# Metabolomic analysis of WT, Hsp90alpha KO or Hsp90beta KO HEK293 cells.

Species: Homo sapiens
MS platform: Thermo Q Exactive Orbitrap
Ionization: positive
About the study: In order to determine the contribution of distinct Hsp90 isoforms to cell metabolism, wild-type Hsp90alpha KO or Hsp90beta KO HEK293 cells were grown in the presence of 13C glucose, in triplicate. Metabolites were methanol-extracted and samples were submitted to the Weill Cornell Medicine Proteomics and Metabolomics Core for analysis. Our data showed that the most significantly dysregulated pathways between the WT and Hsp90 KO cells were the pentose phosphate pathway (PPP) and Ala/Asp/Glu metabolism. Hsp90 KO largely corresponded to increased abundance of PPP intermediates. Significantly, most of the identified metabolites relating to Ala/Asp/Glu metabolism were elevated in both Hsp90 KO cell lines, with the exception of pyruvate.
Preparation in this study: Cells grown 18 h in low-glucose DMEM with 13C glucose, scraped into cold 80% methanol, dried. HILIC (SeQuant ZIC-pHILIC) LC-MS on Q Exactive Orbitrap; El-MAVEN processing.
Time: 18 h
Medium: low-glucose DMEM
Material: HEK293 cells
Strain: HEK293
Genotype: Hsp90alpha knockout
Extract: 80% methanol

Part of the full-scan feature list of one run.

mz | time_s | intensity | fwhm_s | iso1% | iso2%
268.090 | 518 | 3.2e4 | 15 | - | -
582.175 | 519 | 1.9e5 | 11 | 33 | -
164.070 | 519 | 1.3e5 | 15 | - | -
118.065 | 519 | 8.4e4 | 17 | - | -
400.091 | 519 | 8.0e4 | 16 | - | -
442.128 | 519 | 7.2e4 | 11 | - | -
604.156 | 519 | 6.8e4 | 12 | - | -
267.071 | 519 | 6.5e4 | 11 | - | -
343.057 | 519 | 6.3e4 | 26 | - | -
429.100 | 519 | 5.7e4 | 12 | - | -
91.054 | 519 | 5.2e4 | 12 | - | -
180.044 | 519 | 5.1e4 | 65 | - | -
426.150 | 519 | 4.4e4 | 7 | - | -
155.118 | 519 | 4.2e4 | 26 | - | -
370.160 | 519 | 4.1e4 | 7 | - | -
344.237 | 519 | 4.0e4 | 16 | - | -
264.071 | 519 | 3.9e4 | 19 | - | -
482.094 | 519 | 3.6e4 | 21 | - | -
223.107 | 521 | 3.8e5 | 13 | 16 | -
200.023 | 521 | 2.4e5 | 103 | - | -
401.102 | 521 | 2.3e5 | 15 | 20 | -
119.049 | 521 | 2.2e5 | 15 | - | -
321.075 | 521 | 1.6e5 | 18 | 16 | -
581.165 | 521 | 1.4e5 | 11 | - | -
423.083 | 521 | 1.1e5 | 16 | - | -
137.060 | 521 | 8.5e4 | 16 | - | -
302.081 | 521 | 7.8e4 | 21 | - | -
445.145 | 521 | 6.7e4 | 16 | - | -
124.024 | 521 | 5.6e4 | 59 | - | -
461.123 | 521 | 5.4e4 | 16 | - | -
207.078 | 521 | 5.3e4 | 30 | - | -
200.996 | 521 | 4.8e4 | 12 | - | -
160.076 | 521 | 4.4e4 | 12 | - | -
384.113 | 521 | 3.9e4 | 15 | - | -
588.179 | 521 | 3.7e4 | 7 | - | -
626.138 | 521 | 3.6e4 | 7 | - | -
514.166 | 521 | 3.5e4 | 11 | - | -
172.169 | 521 | 3.4e4 | 56 | - | -
169.133 | 521 | 3.3e4 | 51 | - | -
124.059 | 521 | 3.2e4 | 63 | - | -
308.141 | 522 | 1.9e5 | 13 | - | -
183.078 | 522 | 1.7e5 | 16 | - | -
385.136 | 522 | 9.5e4 | 9 | - | -
190.107 | 522 | 6.1e4 | 53 | - | -
206.081 | 522 | 5.5e4 | 11 | - | -
565.187 | 522 | 4.6e4 | 11 | - | -
291.639 | 522 | 4.5e4 | 39 | - | -
406.181 | 522 | 4.1e4 | 29 | - | -
257.124 | 522 | 4.0e4 | 12 | - | -
220.037 | 522 | 3.5e4 | 6 | - | -
460.112 | 522 | 3.1e4 | 13 | - | -
536.165 | 522 | 2.8e4 | 52 | - | -
182.090 | 523 | 2.7e5 | 16 | - | -
280.049 | 523 | 2.3e5 | 22 | - | -
204.063 | 523 | 2.2e5 | 10 | - | -
302.120 | 523 | 1.4e5 | 13 | - | -
548.154 | 523 | 1.4e5 | 10 | 20 | -
182.070 | 523 | 1.3e5 | 10 | - | -
547.144 | 523 | 1.2e5 | 12 | - | -
395.079 | 523 | 1.1e5 | 16 | - | -
582.272 | 523 | 1.0e5 | 17 | 27 | -
566.198 | 523 | 9.9e4 | 11 | 42 | -
570.137 | 523 | 9.1e4 | 13 | - | -
592.118 | 523 | 6.5e4 | 16 | - | -
363.154 | 523 | 6.1e4 | 9 | - | -
205.082 | 523 | 4.2e4 | 12 | - | -
113.107 | 523 | 3.1e4 | 63 | - | -
188.128 | 523 | 3.1e4 | 52 | - | -
102.131 | 523 | 3.0e4 | 5 | - | -
150.128 | 523 | 3.0e4 | 20 | - | -
203.052 | 523 | 3.0e4 | 14 | - | -
389.062 | 524 | 2.0e5 | 16 | - | -
250.051 | 524 | 1.7e5 | 16 | - | -
227.063 | 524 | 1.3e5 | 11 | - | -
532.177 | 524 | 1.3e5 | 12 | 37 | -
166.051 | 524 | 1.2e5 | 137 | - | -
199.039 | 524 | 8.4e4 | 45 | - | -
558.098 | 524 | 8.0e4 | 11 | - | -
208.075 | 524 | 7.9e4 | 27 | - | -
600.283 | 524 | 6.6e4 | 20 | - | -
373.085 | 524 | 5.7e4 | 19 | - | -
286.119 | 524 | 5.0e4 | 11 | - | -
518.105 | 524 | 5.0e4 | 20 | - | -
554.159 | 524 | 4.9e4 | 14 | - | -
152.082 | 524 | 4.5e4 | 51 | - | -
194.084 | 524 | 4.3e4 | 14 | - | -
227.069 | 524 | 4.1e4 | 46 | - | -
576.141 | 524 | 4.0e4 | 14 | - | -
392.130 | 524 | 3.7e4 | 9 | - | -
337.070 | 524 | 3.4e4 | 11 | - | -
77.038 | 524 | 2.9e4 | 10 | - | -
94.065 | 524 | 2.8e4 | 57 | - | -
421.200 | 524 | 2.8e4 | 15 | - | -
182.088 | 526 | 2.0e5 | 16 | - | -
146.081 | 526 | 1.9e5 | 16 | - | -
333.060 | 526 | 1.9e5 | 10 | - | -
361.059 | 526 | 1.7e5 | 11 | - | -
167.048 | 526 | 1.5e5 | 155 | - | -
416.163 | 526 | 1.2e5 | 12 | - | -
156.102 | 526 | 1.1e5 | 17 | - | -
129.066 | 526 | 1.1e5 | 17 | - | -
199.001 | 526 | 1.0e5 | 34 | - | -
514.134 | 526 | 8.9e4 | 9 | - | -
184.045 | 526 | 4.4e4 | 40 | - | -
162.014 | 526 | 4.2e4 | 19 | - | -
126.128 | 526 | 4.1e4 | 60 | - | -
134.060 | 526 | 3.7e4 | 26 | - | -
205.980 | 526 | 3.5e4 | 10 | - | -
229.070 | 526 | 3.0e4 | 9 | - | -
355.042 | 527 | 3.0e5 | 11 | 14 | 10
339.064 | 527 | 1.2e5 | 10 | 33 | -
394.181 | 527 | 1.2e5 | 12 | 20 | -
442.179 | 527 | 1.0e5 | 31 | - | -
366.070 | 527 | 9.4e4 | 16 | - | -
339.077 | 527 | 8.5e4 | 10 | - | -
268.060 | 527 | 7.8e4 | 15 | - | -
351.103 | 527 | 6.2e4 | 14 | - | -
569.126 | 527 | 5.0e4 | 17 | - | -
524.077 | 527 | 4.8e4 | 9 | - | -
203.223 | 527 | 4.6e4 | 28 | - | -
373.169 | 527 | 3.4e4 | 14 | - | -
542.120 | 527 | 3.3e4 | 11 | - | -
258.108 | 527 | 3.2e4 | 11 | - | -
498.156 | 527 | 3.1e4 | 9 | - | -
367.149 | 527 | 2.8e4 | 11 | - | -
140.002 | 528 | 3.3e5 | 42 | - | -
228.097 | 528 | 7.1e4 | 11 | - | -
207.998 | 528 | 5.9e4 | 15 | - | -
158.037 | 528 | 5.4e4 | 89 | - | -
183.061 | 528 | 5.1e4 | 61 | - | -
86.099 | 528 | 3.8e4 | 10 | - | -
403.111 | 528 | 3.6e4 | 12 | - | -
311.983 | 528 | 3.2e4 | 14 | - | -
81.053 | 528 | 3.1e4 | 60 | - | -
309.037 | 528 | 2.9e4 | 11 | - | -
287.055 | 529 | 5.4e4 | 12 | - | -
161.092 | 529 | 5.0e4 | 23 | - | -
314.238 | 529 | 3.8e4 | 35 | - | -
230.051 | 529 | 3.7e4 | 13 | - | -
98.975 | 529 | 3.7e4 | 40 | - | -
284.143 | 529 | 3.7e4 | 10 | - | -
158.165 | 529 | 2.8e4 | 34 | - | -
144.081 | 531 | 4.9e4 | 18 | - | -
240.065 | 531 | 3.4e4 | 58 | - | -
246.028 | 531 | 3.0e4 | 12 | - | -
244.129 | 532 | 1.6e5 | 13 | - | -
225.072 | 532 | 1.5e5 | 48 | 14 | -
420.197 | 532 | 1.1e5 | 46 | - | -
384.034 | 532 | 3.5e4 | 14 | - | -
327.080 | 532 | 3.5e4 | 25 | - | -
134.081 | 533 | 1.1e5 | 19 | - | -
302.031 | 533 | 8.5e4 | 22 | - | -
268.010 | 533 | 5.8e4 | 15 | - | -
195.123 | 533 | 3.9e4 | 58 | - | -
252.033 | 533 | 3.6e4 | 11 | - | -
249.983 | 533 | 3.4e4 | 13 | - | -
223.008 | 533 | 3.0e4 | 30 | - | -
80.049 | 534 | 4.2e5 | 48 | - | -
246.108 | 534 | 4.9e4 | 16 | - | -
308.048 | 534 | 3.0e4 | 18 | - | -
251.125 | 536 | 3.5e4 | 13 | - | -
222.005 | 537 | 3.4e5 | 41 | - | -
206.027 | 537 | 7.2e4 | 37 | - | -
152.038 | 537 | 4.0e4 | 14 | - | -
262.981 | 538 | 8.9e4 | 31 | - | -
134.117 | 538 | 4.4e4 | 17 | - | -
179.994 | 538 | 3.6e4 | 33 | - | -
197.090 | 539 | 2.4e5 | 14 | 8 | -
247.079 | 539 | 1.7e5 | 17 | 11 | -
104.992 | 539 | 1.5e5 | 86 | - | -
219.071 | 539 | 4.8e4 | 13 | - | -
276.081 | 539 | 3.8e4 | 21 | - | -
232.118 | 541 | 1.8e5 | 21 | 11 | -
203.015 | 541 | 1.7e5 | 14 | - | -
203.102 | 541 | 1.5e5 | 14 | 11 | -
106.086 | 541 | 9.7e4 | 15 | - | -
298.046 | 541 | 7.8e4 | 15 | - | -
279.001 | 541 | 3.8e4 | 12 | - | -
172.096 | 541 | 3.6e4 | 46 | - | -
282.068 | 541 | 2.8e4 | 13 | - | -
255.107 | 541 | 2.8e4 | 13 | - | -
117.066 | 543 | 4.6e4 | 26 | - | -
287.074 | 543 | 2.8e4 | 16 | - | -
211.088 | 545 | 1.3e5 | 16 | - | -
147.076 | 545 | 1.2e5 | 13 | - | -
272.134 | 545 | 5.8e4 | 16 | - | -
293.063 | 545 | 5.1e4 | 19 | - | -
186.112 | 545 | 5.0e4 | 36 | - | -
378.133 | 545 | 4.8e4 | 17 | - | -
281.113 | 545 | 3.4e4 | 18 | - | -
281.054 | 546 | 1.1e5 | 17 | - | -
248.124 | 546 | 8.3e4 | 16 | - | -
197.058 | 546 | 4.5e4 | 22 | - | -
406.131 | 546 | 3.2e4 | 31 | - | -
270.106 | 546 | 3.0e4 | 14 | - | -
180.087 | 547 | 6.5e4 | 38 | - | -
265.077 | 547 | 6.0e4 | 18 | - | -
303.036 | 547 | 4.5e4 | 18 | - | -
148.993 | 547 | 3.7e4 | 36 | - | -
287.059 | 547 | 3.3e4 | 21 | - | -
284.135 | 549 | 2.8e4 | 22 | - | -
197.053 | 550 | 3.1e4 | 14 | - | -
186.107 | 551 | 7.6e4 | 33 | - | -
207.097 | 551 | 6.8e4 | 12 | - | -
194.048 | 551 | 5.5e4 | 22 | - | -
247.004 | 551 | 4.4e4 | 36 | - | -
194.102 | 551 | 3.8e4 | 19 | - | -
464.102 | 551 | 3.7e4 | 14 | - | -
233.107 | 551 | 3.4e4 | 16 | - | -
390.145 | 552 | 3.0e5 | 17 | 14 | -
388.139 | 552 | 1.8e5 | 17 | 31 | -
429.092 | 552 | 1.7e5 | 14 | 16 | 11
410.121 | 552 | 4.9e4 | 14 | 36 | -
225.029 | 552 | 3.7e4 | 41 | - | -
434.108 | 552 | 3.3e4 | 13 | - | -
128.953 | 554 | 2.3e5 | 35 | - | -
412.127 | 555 | 7.7e4 | 15 | - | -
230.113 | 555 | 4.8e4 | 14 | - | -
177.087 | 556 | 1.4e5 | 14 | - | -
260.171 | 556 | 5.2e4 | 18 | - | -
146.019 | 556 | 5.0e4 | 51 | - | -
166.045 | 558 | 4.6e4 | 10 | - | -
250.150 | 558 | 3.1e4 | 12 | - | -
247.140 | 559 | 7.8e4 | 14 | - | -
286.003 | 559 | 5.4e4 | 14 | - | -
159.076 | 559 | 4.2e4 | 23 | - | -
162.076 | 559 | 4.2e4 | 57 | - | -
225.991 | 559 | 4.2e4 | 13 | - | -
294.994 | 559 | 3.2e4 | 14 | - | -
149.027 | 560 | 3.1e5 | 13 | 6 | -
183.043 | 560 | 1.4e5 | 12 | - | -
375.063 | 560 | 6.8e4 | 10 | - | -
247.129 | 560 | 6.6e4 | 25 | - | -
206.102 | 560 | 6.2e4 | 13 | - | -
401.214 | 560 | 6.2e4 | 14 | - | -
369.046 | 560 | 6.1e4 | 10 | - | -
167.053 | 560 | 5.4e4 | 13 | - | -
270.025 | 560 | 4.2e4 | 12 | - | -
174.087 | 560 | 3.0e4 | 13 | - | -
148.097 | 561 | 1.7e5 | 36 | - | -
204.009 | 561 | 1.6e5 | 11 | - | -
286.053 | 561 | 8.1e4 | 15 | - | -
397.045 | 561 | 4.5e4 | 9 | - | -
353.081 | 561 | 4.2e4 | 8 | - | -
243.109 | 561 | 4.2e4 | 14 | - | -
227.007 | 561 | 4.1e4 | 12 | - | -
254.080 | 561 | 3.9e4 | 11 | - | -
74.024 | 561 | 3.6e4 | 12 | - | -
267.975 | 561 | 2.8e4 | 13 | - | -
245.026 | 563 | 8.9e4 | 13 | - | -
256.090 | 563 | 3.5e4 | 10 | - | -
391.027 | 563 | 3.4e4 | 9 | - | -
301.020 | 563 | 2.8e4 | 13 | - | -
229.118 | 564 | 1.7e5 | 24 | 11 | -
234.108 | 564 | 5.8e4 | 13 | - | -
166.047 | 564 | 4.7e4 | 8 | - | -
263.073 | 564 | 4.2e4 | 13 | - | -
384.063 | 564 | 3.6e4 | 11 | - | -
102.131 | 564 | 3.1e4 | 25 | - | -
285.058 | 565 | 1.2e5 | 13 | - | -
344.134 | 565 | 1.1e5 | 14 | - | -
279.038 | 565 | 9.7e4 | 13 | - | -
261.144 | 565 | 7.6e4 | 24 | - | -
209.072 | 565 | 6.2e4 | 8 | - | -
390.083 | 565 | 5.5e4 | 10 | - | -
308.091 | 565 | 4.8e4 | 29 | - | -
164.930 | 565 | 4.7e4 | 29 | - | -
203.052 | 565 | 4.6e4 | 8 | - | -
372.136 | 565 | 3.9e4 | 14 | - | -
307.040 | 565 | 3.9e4 | 14 | - | -
113.034 | 565 | 3.3e4 | 11 | - | -
286.139 | 565 | 3.1e4 | 15 | - | -
366.116 | 565 | 3.0e4 | 14 | - | -
369.224 | 565 | 3.0e4 | 10 | - | -
269.081 | 566 | 1.3e5 | 13 | - | -
350.154 | 566 | 1.3e5 | 14 | - | -
320.065 | 566 | 1.1e5 | 11 | - | -
375.198 | 566 | 9.8e4 | 14 | - | -
263.061 | 566 | 8.4e4 | 13 | - | -
80.948 | 566 | 5.7e4 | 37 | - | -
138.055 | 566 | 4.5e4 | 84 | - | -
126.091 | 566 | 3.3e4 | 60 | - | -
89.115 | 566 | 3.2e4 | 52 | - | -
332.144 | 566 | 2.9e4 | 9 | - | -
262.128 | 566 | 2.8e4 | 11 | - | -
326.085 | 568 | 1.4e5 | 14 | - | -
198.089 | 568 | 1.1e5 | 11 | - | -
290.160 | 568 | 4.6e4 | 11 | - | -
110.060 | 568 | 4.6e4 | 143 | - | -
167.081 | 568 | 4.3e4 | 53 | - | -
252.144 | 568 | 4.0e4 | 52 | - | -
465.121 | 568 | 2.8e4 | 6 | - | -
213.098 | 569 | 2.0e5 | 12 | - | -
365.069 | 569 | 5.1e4 | 5 | - | -
149.071 | 569 | 4.8e4 | 63 | - | -
467.119 | 569 | 4.7e4 | 6 | - | -
219.134 | 569 | 3.3e4 | 6 | - | -
213.054 | 569 | 3.2e4 | 5 | - | -
362.094 | 569 | 3.0e4 | 6 | - | -
237.196 | 569 | 2.9e4 | 42 | - | -
430.229 | 569 | 2.8e4 | 10 | - | -
114.055 | 570 | 9.5e4 | 9 | - | -
124.039 | 570 | 7.1e4 | 35 | - | -
87.079 | 570 | 7.1e4 | 5 | - | -
786.163 | 570 | 5.3e4 | 10 | - | -
356.078 | 570 | 5.3e4 | 7 | - | -
176.029 | 570 | 5.2e4 | 6 | - | -
410.176 | 570 | 5.0e4 | 10 | - | -
214.067 | 570 | 4.7e4 | 6 | - | -
380.148 | 570 | 3.9e4 | 6 | - | -
304.248 | 570 | 3.6e4 | 25 | - | -
331.002 | 570 | 3.5e4 | 43 | - | -
205.118 | 570 | 3.4e4 | 6 | - | -
176.040 | 571 | 3.4e5 | 9 | - | -
221.018 | 571 | 1.1e5 | 7 | - | -
283.101 | 571 | 1.1e5 | 10 | - | -
433.142 | 571 | 6.5e4 | 6 | - | -
271.060 | 571 | 6.1e4 | 6 | - | -
137.051 | 571 | 5.7e4 | 6 | - | -
279.601 | 571 | 5.2e4 | 5 | - | -
111.092 | 571 | 4.4e4 | 81 | - | -
416.127 | 571 | 4.4e4 | 8 | - | -
181.163 | 571 | 4.3e4 | 46 | - | -
155.056 | 571 | 4.1e4 | 7 | - | -
296.065 | 573 | 3.1e5 | 9 | - | -
155.062 | 573 | 2.3e5 | 11 | - | -
537.194 | 573 | 2.1e5 | 7 | - | -
307.110 | 573 | 1.9e5 | 7 | - | -
715.606 | 573 | 1.7e5 | 10 | - | -
177.075 | 573 | 1.2e5 | 18 | - | -
405.971 | 573 | 1.1e5 | 7 | - | -
253.061 | 573 | 7.1e4 | 10 | - | -
515.212 | 574 | 2.8e5 | 7 | - | -
271.071 | 574 | 1.3e5 | 12 | - | -
668.263 | 574 | 1.2e5 | 7 | - | -
392.189 | 574 | 9.3e4 | 12 | - | -
646.281 | 574 | 8.3e4 | 5 | - | -
123.100 | 574 | 6.7e4 | 40 | - | -
128.143 | 574 | 5.6e4 | 90 | - | -
673.299 | 575 | 2.2e5 | 8 | 33 | -
610.284 | 575 | 9.1e4 | 6 | - | -
563.231 | 575 | 7.6e4 | 11 | - | -
255.093 | 575 | 6.5e4 | 13 | - | -
715.663 | 576 | 2.3e5 | 5 | - | -
80.028 | 576 | 1.3e5 | 11 | - | -
86.060 | 576 | 1.2e5 | 35 | - | -
804.369 | 576 | 9.7e4 | 7 | - | -
432.162 | 576 | 9.4e4 | 6 | - | -
80.756 | 576 | 7.7e4 | 12 | - | -
259.107 | 576 | 5.7e4 | 13 | - | -
741.352 | 576 | 4.1e4 | 8 | - | -
798.413 | 577 | 1.5e5 | 8 | 60 | -
782.386 | 577 | 1.4e5 | 7 | - | -
732.878 | 577 | 1.2e5 | 6 | - | -
132.035 | 577 | 1.1e5 | 11 | - | -
151.096 | 577 | 1.1e5 | 89 | - | -
940.472 | 577 | 1.0e5 | 7 | - | -
327.007 | 577 | 1.0e5 | 23 | - | -
609.793 | 577 | 4.8e4 | 8 | - | -
132.117 | 579 | 2.4e5 | 19 | - | -
918.491 | 579 | 1.9e5 | 6 | - | -
80.759 | 579 | 1.2e5 | 8 | - | -
743.870 | 579 | 1.2e5 | 8 | - | -
612.801 | 579 | 1.1e5 | 13 | - | -
77.663 | 579 | 8.8e4 | 5 | - | -
102.679 | 579 | 5.0e4 | 6 | - | -
104.060 | 579 | 4.7e4 | 6 | - | -
93.736 | 579 | 3.5e4 | 8 | - | -
787.422 | 580 | 4.0e5 | 8 | 33 | -
87.079 | 580 | 2.7e5 | 21 | - | -
715.630 | 580 | 2.4e5 | 19 | - | -
863.948 | 580 | 1.5e5 | 8 | 68 | -
874.938 | 580 | 1.3e5 | 7 | - | -
473.181 | 580 | 1.1e5 | 8 | - | -
675.325 | 580 | 9.1e4 | 8 | - | -
263.131 | 581 | 3.1e5 | 17 | - | -
190.130 | 581 | 1.3e5 | 13 | - | -
929.482 | 581 | 4.5e4 | 6 | - | -
249.155 | 582 | 1.9e5 | 16 | - | -
679.338 | 582 | 1.5e5 | 11 | - | -
113.071 | 582 | 4.1e4 | 101 | - | -
104.284 | 582 | 3.9e4 | 11 | - | -
79.178 | 583 | 3.0e5 | 12 | - | -
120.059 | 583 | 2.2e5 | 13 | - | -
132.110 | 583 | 1.9e5 | 15 | - | -
420.151 | 583 | 1.4e5 | 8 | - | -
364.117 | 583 | 1.2e5 | 13 | - | -
522.274 | 583 | 1.1e5 | 8 | - | -
137.071 | 583 | 1.1e5 | 74 | - | -
131.084 | 585 | 1.7e5 | 16 | - | -
438.179 | 585 | 1.3e5 | 8 | - | -
295.098 | 586 | 1.7e5 | 8 | - | -
307.110 | 586 | 1.3e5 | 8 | - | -
405.951 | 586 | 1.3e5 | 19 | - | -
259.060 | 586 | 9.9e4 | 6 | - | -
115.050 | 586 | 4.8e4 | 20 | - | -
72.055 | 587 | 2.0e5 | 18 | - | -
131.869 | 587 | 1.3e5 | 24 | - | -
331.110 | 587 | 1.3e5 | 7 | - | -
247.128 | 587 | 1.1e5 | 27 | - | -
